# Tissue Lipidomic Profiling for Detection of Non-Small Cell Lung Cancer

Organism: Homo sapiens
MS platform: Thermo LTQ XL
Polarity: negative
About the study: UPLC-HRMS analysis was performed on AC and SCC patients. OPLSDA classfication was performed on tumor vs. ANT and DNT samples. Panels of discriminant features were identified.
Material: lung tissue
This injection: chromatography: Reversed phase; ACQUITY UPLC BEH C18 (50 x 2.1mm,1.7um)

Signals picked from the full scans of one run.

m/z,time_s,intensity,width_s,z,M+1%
145.0396,193,1.9e5,203,-,-
501.3953,193,1.8e5,8,-,-
266.0880,193,1.7e5,14,-,-
281.1049,193,1.5e5,12,-,-
223.0621,193,1.5e5,197,-,-
147.0302,193,1.4e5,35,-,-
136.9981,193,1.3e5,21,-,-
189.0411,193,1.2e5,28,-,-
170.0463,193,1.1e5,63,-,-
203.0567,193,1.0e5,19,-,-
100.9322,193,9.2e4,12,-,-
236.1051,193,8.5e4,21,-,-
139.0137,193,8.5e4,26,-,-
352.9532,193,8.4e4,9,-,-
577.4836,193,8.2e4,7,-,-
138.0297,193,8.2e4,19,-,-
206.0564,193,7.3e4,15,-,-
295.0834,193,7.1e4,20,-,-
241.0728,193,7.0e4,40,-,-
116.9195,193,6.9e4,8,-,-
259.0621,193,6.4e4,10,-,-
115.9194,194,4.1e5,13,-,-
135.0188,194,2.4e5,41,-,-
176.8253,194,2.3e5,14,-,-
180.8586,194,1.6e5,19,-,-
160.0142,194,1.3e5,26,-,-
157.0397,194,1.2e5,239,-,-
134.8935,194,1.2e5,17,-,-
148.0142,194,1.1e5,22,-,-
356.9514,194,1.0e5,12,-,-
224.0573,194,9.8e4,27,-,-
178.8581,194,9.6e4,19,-,-
503.4110,194,9.6e4,10,-,-
159.9746,194,9.5e4,16,-,-
227.0570,194,9.3e4,21,-,-
248.8493,194,9.2e4,28,-,-
226.0729,194,8.3e4,24,-,-
273.0607,194,8.1e4,89,-,-
164.0344,194,8.0e4,35,-,-
164.9932,194,6.7e4,10,-,-
310.1195,194,6.6e4,8,-,-
206.8501,194,6.5e4,21,-,-
178.0613,194,6.3e4,36,-,-
331.0664,194,6.1e4,23,-,-
218.0836,194,5.8e4,8,-,-
179.0453,194,5.8e4,17,-,-
789.5284,194,5.5e4,9,-,-
122.0347,195,4.8e5,24,-,-
605.4066,195,4.6e5,9,1,45
132.8667,195,3.8e5,57,-,-
296.0681,195,3.8e5,20,-,-
308.9843,195,3.7e5,16,-,-
301.0850,195,3.6e5,19,-,-
834.5514,195,3.2e5,20,1,50
490.3575,195,3.0e5,8,1,36
108.0190,195,2.9e5,17,-,-
143.0353,195,2.2e5,176,-,-
187.0412,195,1.7e5,21,-,-
264.7665,195,1.5e5,34,-,-
123.0187,195,1.3e5,48,-,-
199.8490,195,1.3e5,16,-,-
495.3020,195,1.2e5,8,-,-
625.4285,195,9.9e4,14,-,-
650.4411,195,9.2e4,13,-,-
274.0736,195,9.2e4,19,-,-
421.2271,195,8.8e4,13,-,-
279.0953,195,8.6e4,5,-,-
165.0296,195,7.9e4,21,-,-
789.4727,195,7.7e4,9,-,-
305.9368,195,7.1e4,19,-,-
209.8492,195,6.6e4,15,-,-
136.0028,195,6.5e4,15,-,-
281.0939,195,6.3e4,6,-,-
178.0250,195,6.0e4,14,-,-
816.5397,195,5.9e4,8,-,-
235.9258,195,5.8e4,20,-,-
247.9212,195,5.8e4,12,-,-
224.0461,195,5.5e4,28,-,-
262.7689,196,3.0e5,26,-,-
161.0346,196,1.9e5,93,-,-
183.0304,196,1.6e5,200,-,-
444.3611,196,1.2e5,10,-,-
212.8490,196,1.1e5,19,-,-
215.0569,196,1.1e5,21,-,-
174.8600,196,9.8e4,19,-,-
666.0607,196,9.4e4,28,-,-
225.0414,196,9.0e4,39,-,-
225.0777,196,8.8e4,30,-,-
175.0504,196,7.5e4,34,-,-
114.9885,196,7.1e4,68,-,-
145.0032,196,6.9e4,23,-,-
246.8523,196,6.8e4,17,-,-
266.7645,196,6.7e4,21,-,-
176.8581,196,6.3e4,14,-,-
210.8481,196,6.1e4,14,-,-
214.8510,196,6.0e4,7,-,-
216.0409,196,5.2e4,86,-,-
198.8391,196,5.1e4,8,-,-
146.9648,197,2.8e5,82,-,-
260.7719,197,2.2e5,24,-,-
